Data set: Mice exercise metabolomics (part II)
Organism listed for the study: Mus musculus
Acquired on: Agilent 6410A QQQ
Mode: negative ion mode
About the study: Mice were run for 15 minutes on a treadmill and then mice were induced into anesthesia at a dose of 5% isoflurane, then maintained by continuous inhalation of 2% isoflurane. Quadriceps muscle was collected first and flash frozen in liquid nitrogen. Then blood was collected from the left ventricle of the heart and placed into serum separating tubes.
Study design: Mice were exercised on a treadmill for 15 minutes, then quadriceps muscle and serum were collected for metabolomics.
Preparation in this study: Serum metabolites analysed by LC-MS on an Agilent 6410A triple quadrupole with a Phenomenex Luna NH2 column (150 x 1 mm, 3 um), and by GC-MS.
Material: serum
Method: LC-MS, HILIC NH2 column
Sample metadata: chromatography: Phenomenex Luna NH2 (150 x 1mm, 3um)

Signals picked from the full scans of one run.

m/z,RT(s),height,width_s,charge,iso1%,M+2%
225.085,1736,7.9e2,44,-,-,-
313.911,1736,7.8e2,12,-,-,-
272.889,1737,1.8e3,10,-,-,-
248.051,1737,1.5e3,9,-,-,-
292.895,1737,1.5e3,49,-,-,-
332.923,1737,8.6e2,31,-,-,-
350.863,1737,7.8e2,56,-,-,-
366.891,1738,9.7e2,29,-,-,-
341.038,1738,8.0e2,61,-,-,-
334.154,1739,7.4e2,24,-,-,-
255.825,1740,1.1e3,7,-,-,-
221.848,1740,7.3e2,34,-,-,-
265.152,1741,2.2e3,54,-,-,-
162.844,1741,8.0e2,19,-,-,-
314.910,1742,1.1e3,22,-,-,-
332.918,1742,1.1e3,34,-,-,-
501.266,1742,8.0e2,21,-,-,-
212.933,1742,7.8e2,27,-,-,-
257.824,1743,1.3e3,53,-,-,-
121.034,1743,9.9e2,59,-,-,-
289.913,1743,9.4e2,45,-,-,-
341.036,1743,8.3e2,29,-,-,-
310.904,1744,1.2e3,10,-,-,-
271.091,1744,1.0e3,25,-,-,-
211.069,1744,7.6e2,21,-,-,-
250.044,1744,7.3e2,13,-,-,-
115.081,1745,1.4e3,129,-,-,-
330.981,1745,1.1e3,23,-,-,-
330.926,1746,1.9e3,15,-,-,-
209.938,1746,1.9e3,64,-,-,-
235.187,1746,1.3e3,26,-,-,-
331.104,1746,8.3e2,14,-,-,-
199.173,1747,1.5e3,37,-,-,-
259.925,1748,9.0e2,44,-,-,-
487.285,1749,1.1e3,32,-,-,-
250.987,1749,1.0e3,20,-,-,-
262.066,1749,7.7e2,14,-,-,-
329.095,1750,8.4e2,7,-,-,-
230.988,1751,9.4e2,8,-,-,-
330.086,1751,8.5e2,41,-,-,-
257.929,1752,1.2e3,52,-,-,-
503.277,1752,7.8e2,29,-,-,-
219.850,1753,9.1e2,48,-,-,-
494.973,1753,8.5e2,125,-,-,-
180.997,1753,8.1e2,11,-,-,-
261.126,1753,7.5e2,5,-,-,-
248.048,1754,1.7e3,41,-,-,-
444.977,1754,8.5e2,51,-,-,-
594.966,1754,8.3e2,65,-,-,-
1040.037,1755,1.7e3,126,-,-,-
806.991,1755,9.7e2,127,-,-,-
270.941,1755,7.8e2,12,-,-,-
326.031,1756,1.0e3,34,-,-,-
129.095,1756,9.4e2,22,-,-,-
253.019,1758,1.0e3,14,-,-,-
311.914,1759,8.1e2,40,-,-,-
248.047,1760,1.7e3,27,-,-,-
380.977,1761,8.6e2,29,-,-,-
211.068,1761,8.2e2,25,-,-,-
334.148,1761,7.6e2,9,-,-,-
171.142,1762,1.9e3,39,-,-,-
263.059,1762,1.5e3,53,-,-,-
388.132,1762,7.9e2,21,-,-,-
227.206,1763,1.8e3,99,-,-,-
195.039,1763,7.8e2,7,-,-,-
130.996,1763,7.7e2,27,-,-,-
274.884,1763,7.3e2,40,-,-,-
197.811,1764,1.6e3,40,-,-,-
310.903,1764,9.8e2,13,-,-,-
293.179,1764,9.0e2,36,-,-,-
212.934,1764,7.7e2,8,-,-,-
180.994,1765,7.9e2,60,-,-,-
234.002,1765,7.6e2,8,-,-,-
235.182,1767,1.4e3,10,-,-,-
196.906,1767,1.2e3,13,-,-,-
366.888,1767,9.1e2,11,-,-,-
880.020,1767,8.2e2,38,-,-,-
174.957,1768,1.4e3,8,-,-,-
284.271,1768,1.1e3,62,-,-,-
314.906,1768,9.2e2,9,-,-,-
276.934,1768,7.9e2,6,-,-,-
171.140,1769,1.9e3,19,-,-,-
280.989,1769,1.1e3,85,-,-,-
155.949,1769,7.4e2,16,-,-,-
290.910,1771,7.5e2,9,-,-,-
272.887,1773,1.7e3,45,-,-,-
209.071,1773,1.6e3,102,-,-,-
199.808,1773,1.0e3,39,-,-,-
214.918,1773,9.4e2,7,-,-,-
275.112,1773,9.0e2,12,-,-,-
265.156,1774,2.0e3,7,-,-,-
326.036,1774,8.2e2,8,-,-,-
293.186,1774,8.1e2,8,-,-,-
199.174,1775,1.3e3,51,-,-,-
310.908,1775,9.8e2,21,-,-,-
196.910,1775,9.7e2,13,-,-,-
160.847,1775,8.0e2,46,-,-,-
287.920,1777,1.5e3,7,-,-,-
197.816,1777,1.5e3,13,-,-,-
136.943,1777,1.3e3,7,-,-,-
195.042,1777,8.9e2,13,-,-,-
177.044,1778,1.6e3,28,-,-,-
744.955,1778,1.1e3,209,-,-,-
121.036,1778,8.1e2,7,-,-,-
313.916,1778,7.7e2,12,-,-,-
337.906,1778,7.3e2,36,-,-,-
314.911,1779,9.5e2,12,-,-,-
214.921,1779,9.1e2,7,-,-,-
350.862,1779,7.7e2,35,-,-,-
171.143,1780,1.6e3,6,-,-,-
195.816,1780,1.2e3,10,-,-,-
174.063,1780,8.4e2,35,-,-,-
312.911,1782,2.1e3,4,-,-,-
143.111,1782,2.1e3,48,-,-,-
958.973,1782,1.8e3,79,-,-,-
174.961,1782,1.6e3,18,-,-,-
1033.988,1782,1.5e3,79,-,-,-
115.083,1782,1.3e3,12,-,-,-
121.033,1782,8.1e2,4,-,-,-
160.848,1782,7.6e2,12,-,-,-
225.082,1782,7.4e2,7,-,-,-
241.223,1782,7.4e2,12,-,-,-
394.980,1784,7.9e2,60,-,-,-
396.872,1784,7.6e2,19,-,-,-
263.064,1785,1.4e3,15,-,-,-
341.038,1785,7.5e2,23,-,-,-
345.097,1786,1.3e3,17,-,-,-
487.292,1786,9.2e2,23,-,-,-
121.039,1786,9.2e2,5,-,-,-
234.933,1787,1.7e3,4,-,-,-
314.917,1788,1.1e3,13,-,-,-
293.186,1788,7.5e2,9,-,-,-
199.174,1790,1.3e3,34,-,-,-
271.090,1790,1.1e3,19,-,-,-
332.923,1790,9.3e2,25,-,-,-
1031.983,1790,9.1e2,4,-,-,-
275.111,1790,7.8e2,4,-,-,-
287.916,1791,1.5e3,64,-,-,-
173.962,1791,1.5e3,51,-,-,-
255.830,1791,1.1e3,6,-,-,-
311.914,1791,8.8e2,38,-,-,-
234.009,1791,8.3e2,5,-,-,-
162.843,1791,7.5e2,15,-,-,-
259.924,1791,7.3e2,8,-,-,-
280.989,1792,8.7e2,12,-,-,-
241.220,1793,9.0e2,23,-,-,-
129.097,1793,8.1e2,7,-,-,-
272.890,1794,1.6e3,7,-,-,-
339.039,1794,1.5e3,11,-,-,-
335.911,1794,7.8e2,12,-,-,-
330.923,1795,2.3e3,73,-,-,-
336.902,1795,2.2e3,216,-,-,-
136.939,1795,1.7e3,18,-,-,-
364.890,1795,1.3e3,14,-,-,-
330.978,1795,1.1e3,21,-,-,-
234.005,1795,7.6e2,8,-,-,-
227.205,1796,2.0e3,57,-,-,-
364.894,1796,1.4e3,42,-,-,-
196.908,1796,9.8e2,18,-,-,-
225.089,1796,9.2e2,16,-,-,-
297.829,1796,7.4e2,7,-,-,-
293.179,1796,7.2e2,9,-,-,-
115.082,1797,1.5e3,11,-,-,-
230.993,1797,1.1e3,33,-,-,-
250.984,1797,8.3e2,16,-,-,-
284.272,1797,8.1e2,12,-,-,-
330.083,1798,7.9e2,13,-,-,-
444.982,1798,7.9e2,36,-,-,-
365.033,1798,7.7e2,24,-,-,-
594.970,1798,7.5e2,42,-,-,-
292.895,1799,1.3e3,109,-,-,-
326.033,1799,8.9e2,22,-,-,-
174.063,1799,8.5e2,12,-,-,-
332.920,1799,8.3e2,5,-,-,-
275.111,1799,7.3e2,7,-,-,-
115.079,1800,1.4e3,18,-,-,-
327.020,1800,9.6e2,24,-,-,-
255.825,1801,1.1e3,21,-,-,-
214.920,1801,9.9e2,37,-,-,-
487.285,1801,7.8e2,13,-,-,-
209.938,1802,1.7e3,25,-,-,-
177.045,1802,1.5e3,17,-,-,-
209.070,1802,1.4e3,18,-,-,-
256.240,1802,1.3e3,8,-,-,-
297.827,1802,8.8e2,24,-,-,-
327.024,1802,8.5e2,11,-,-,-
174.960,1803,1.4e3,66,-,-,-
314.911,1803,1.3e3,32,-,-,-
290.909,1803,8.0e2,18,-,-,-
444.977,1803,7.8e2,9,-,-,-
211.934,1803,7.4e2,17,-,-,-
143.110,1804,1.8e3,8,-,-,-
155.950,1805,1.1e3,7,-,-,-
180.996,1805,9.2e2,22,-,-,-
417.077,1806,2.0e3,27,1,31,-
197.811,1806,1.6e3,22,-,-,-
230.991,1806,9.0e2,41,-,-,-
265.151,1807,1.9e3,11,-,-,-
330.983,1807,1.2e3,13,-,-,-
257.928,1807,9.3e2,13,-,-,-
198.957,1807,8.1e2,26,-,-,-
380.982,1808,8.5e2,16,-,-,-
259.924,1808,8.2e2,35,-,-,-
234.009,1809,7.7e2,15,-,-,-
136.940,1810,1.8e3,109,-,-,-
235.186,1810,1.6e3,22,-,-,-
261.132,1810,7.7e2,15,-,-,-
262.070,1810,7.7e2,45,-,-,-
136.895,1811,9.8e2,27,-,-,-
141.020,1811,9.1e2,46,-,-,-
225.084,1811,8.6e2,30,-,-,-
444.983,1811,7.6e2,11,-,-,-
341.037,1812,8.1e2,84,-,-,-
130.995,1812,8.1e2,28,-,-,-
339.038,1813,1.7e3,103,-,-,-
316.067,1813,9.4e2,13,-,-,-
256.243,1814,1.6e3,16,-,-,-
274.059,1814,1.5e3,12,-,-,-
263.057,1814,1.5e3,22,-,-,-
494.973,1814,7.3e2,55,-,-,-
129.097,1815,8.9e2,23,-,-,-
271.162,1815,8.3e2,47,-,-,-
250.046,1815,8.0e2,4,-,-,-
334.152,1815,7.2e2,21,-,-,-
174.062,1816,7.7e2,20,-,-,-
594.964,1817,8.8e2,44,-,-,-
235.185,1818,1.3e3,27,-,-,-
257.930,1818,8.1e2,20,-,-,-
248.045,1819,1.8e3,9,-,-,-
330.089,1819,8.2e2,56,-,-,-
233.047,1819,8.0e2,9,-,-,-
313.910,1819,7.2e2,28,-,-,-
195.039,1820,1.0e3,44,-,-,-
234.927,1821,2.1e3,70,-,-,-
263.060,1821,1.7e3,19,-,-,-
855.979,1821,7.9e2,246,-,-,-
115.081,1822,1.6e3,25,-,-,-
199.177,1822,1.2e3,9,-,-,-
326.032,1822,9.4e2,8,-,-,-
250.046,1822,8.5e2,7,-,-,-
116.932,1822,7.6e2,61,-,-,-
256.240,1823,1.4e3,63,-,-,-
211.935,1823,8.8e2,15,-,-,-
275.109,1823,7.7e2,11,-,-,-
177.044,1824,1.4e3,20,-,-,-
209.069,1824,1.2e3,16,-,-,-
196.908,1824,1.0e3,15,-,-,-
232.999,1825,1.4e3,18,-,-,-
287.919,1825,1.3e3,8,-,-,-
272.885,1826,1.5e3,9,1,25,36
230.988,1826,9.8e2,16,-,-,-
214.917,1826,9.8e2,69,-,-,-
211.067,1826,9.7e2,72,-,-,-
162.843,1827,8.7e2,34,-,-,-
430.976,1827,7.6e2,37,-,-,-
345.093,1828,1.2e3,95,-,-,-
257.822,1828,9.9e2,36,-,-,-
219.849,1828,8.6e2,47,-,-,-
289.915,1828,7.9e2,23,-,-,-
270.940,1828,7.6e2,13,-,-,-
329.099,1829,1.0e3,74,-,-,-
396.868,1829,8.2e2,27,-,-,-
388.134,1830,9.1e2,43,-,-,-
275.113,1830,7.2e2,26,-,-,-
314.907,1831,1.0e3,29,-,-,-
209.072,1833,1.6e3,77,-,-,-
250.041,1833,7.5e2,15,-,-,-
272.889,1834,1.6e3,36,-,-,-
255.826,1834,1.0e3,33,-,-,-
326.037,1834,1.0e3,13,-,-,-
487.288,1834,7.5e2,13,-,-,-
327.024,1835,1.1e3,26,-,-,-
195.036,1835,8.1e2,16,-,-,-
195.815,1836,1.4e3,64,-,-,-
250.982,1836,8.4e2,8,-,-,-
347.096,1836,7.9e2,7,-,-,-
694.958,1837,9.4e2,29,-,-,-
274.055,1838,1.7e3,54,-,-,-
272.886,1838,1.2e3,10,-,-,-
241.221,1838,1.1e3,36,-,-,-
276.055,1838,7.2e2,11,-,-,-
225.086,1839,7.9e2,12,-,-,-
257.928,1840,9.9e2,40,-,-,-
330.977,1840,9.6e2,13,-,-,-
180.996,1840,8.1e2,6,-,-,-
235.186,1841,1.2e3,11,-,-,-
253.020,1841,8.3e2,17,-,-,-
211.066,1841,7.2e2,10,-,-,-
199.175,1842,1.2e3,20,-,-,-
214.921,1842,9.1e2,10,-,-,-
230.991,1842,8.6e2,8,-,-,-
133.004,1842,8.4e2,14,-,-,-
263.063,1843,1.4e3,5,-,-,-
259.924,1843,7.6e2,22,-,-,-
129.095,1844,9.9e2,27,-,-,-
199.809,1844,9.1e2,57,-,-,-
325.027,1845,1.5e3,10,-,-,-
130.997,1845,9.4e2,51,-,-,-
192.072,1845,7.5e2,11,-,-,-
644.962,1848,8.9e2,94,-,-,-
284.273,1848,7.7e2,52,-,-,-
233.002,1849,1.2e3,4,-,-,-
271.089,1849,1.1e3,74,-,-,-
1031.982,1849,7.7e2,8,-,-,-
160.846,1849,7.6e2,24,-,-,-
806.991,1850,1.1e3,63,-,-,-
417.073,1851,1.7e3,11,-,-,-
262.064,1851,8.1e2,10,-,-,-
211.936,1851,8.0e2,29,-,-,-
253.019,1852,8.4e2,11,-,-,-
705.995,1852,7.4e2,69,-,-,-
248.048,1853,2.0e3,49,-,-,-
263.060,1853,1.7e3,38,-,-,-
196.907,1853,8.9e2,20,-,-,-
177.045,1854,1.4e3,21,-,-,-
364.894,1854,1.2e3,20,-,-,-
316.065,1854,7.6e2,12,-,-,-
288.072,1854,7.2e2,17,-,-,-
250.988,1855,7.6e2,15,-,-,-
195.814,1856,1.4e3,28,-,-,-
195.906,1858,8.4e2,6,-,-,-
233.003,1859,1.4e3,5,-,-,-
174.959,1860,1.3e3,49,-,-,-
326.032,1860,9.9e2,45,-,-,-
250.983,1860,7.7e2,10,-,-,-
325.026,1861,1.8e3,10,-,-,-
177.043,1862,1.4e3,11,-,-,-
314.910,1862,1.0e3,14,-,-,-
180.992,1862,8.3e2,8,-,-,-
233.926,1865,2.2e3,20,-,-,-
274.054,1865,1.6e3,24,-,-,-
287.915,1865,1.5e3,45,-,-,-
332.920,1865,1.1e3,59,-,-,-
262.066,1865,7.6e2,13,-,-,-
330.921,1866,1.6e3,7,-,-,-
330.087,1866,9.7e2,30,-,-,-
280.988,1867,8.7e2,31,-,-,-
129.094,1867,8.3e2,13,-,-,-
284.269,1868,8.1e2,20,-,-,-
180.996,1869,1.1e3,81,-,-,-
134.898,1870,1.9e3,66,-,-,-
331.109,1870,8.1e2,36,-,-,-
289.911,1870,7.2e2,51,-,-,-
171.142,1871,2.2e3,134,-,-,-
233.000,1871,1.2e3,14,-,-,-
330.978,1872,9.5e2,24,-,-,-
356.999,1872,7.5e2,56,-,-,-
230.991,1873,1.0e3,31,-,-,-
365.033,1873,8.8e2,79,-,-,-
366.892,1873,7.6e2,53,-,-,-
225.083,1874,8.7e2,6,-,-,-
284.272,1874,8.3e2,23,-,-,-
364.890,1875,1.2e3,15,-,-,-
334.150,1875,7.8e2,16,-,-,-
880.023,1876,8.8e2,85,-,-,-
487.293,1877,7.4e2,38,-,-,-
234.926,1880,1.8e3,38,-,-,-
115.080,1880,1.7e3,32,-,-,-
330.928,1880,1.5e3,9,-,-,-
274.058,1881,1.4e3,15,-,-,-
287.919,1881,1.1e3,10,-,-,-
257.931,1881,9.7e2,8,-,-,-
311.914,1882,7.3e2,23,-,-,-
136.942,1883,1.3e3,9,-,-,-
121.036,1883,8.2e2,6,-,-,-
310.908,1884,7.9e2,10,-,-,-
250.043,1884,7.8e2,26,-,-,-
261.136,1884,7.4e2,8,-,-,-
263.056,1885,2.0e3,23,-,-,-
253.020,1885,9.0e2,11,-,-,-
211.068,1885,8.5e2,38,-,-,-
265.154,1885,8.0e2,8,-,-,-
272.889,1886,1.6e3,20,-,-,-
280.989,1886,9.2e2,28,-,-,-
256.242,1888,1.4e3,13,-,-,-
130.996,1888,1.1e3,33,-,-,-
330.922,1890,1.7e3,114,-,-,-
174.062,1890,8.5e2,12,-,-,-
255.826,1890,8.1e2,23,-,-,-
332.921,1891,8.9e2,44,-,-,-
271.162,1891,7.3e2,16,-,-,-
331.104,1891,7.2e2,26,-,-,-
345.090,1892,1.4e3,8,-,-,-
196.909,1892,9.9e2,25,-,-,-
265.152,1893,1.5e3,108,-,-,-
250.983,1893,9.9e2,33,-,-,-
286.106,1893,7.6e2,16,-,-,-
173.960,1895,1.2e3,41,-,-,-
129.094,1895,1.1e3,14,-,-,-
310.904,1895,8.3e2,16,-,-,-
312.912,1896,2.2e3,48,-,-,-
271.088,1896,1.1e3,27,-,-,-
225.082,1896,7.2e2,41,-,-,-
197.812,1898,1.8e3,92,-,-,-
316.069,1898,8.5e2,43,-,-,-
180.992,1898,7.7e2,10,-,-,-
214.918,1900,9.6e2,13,-,-,-
234.007,1900,8.2e2,48,-,-,-
209.070,1901,1.4e3,41,-,-,-
141.020,1901,9.8e2,40,-,-,-
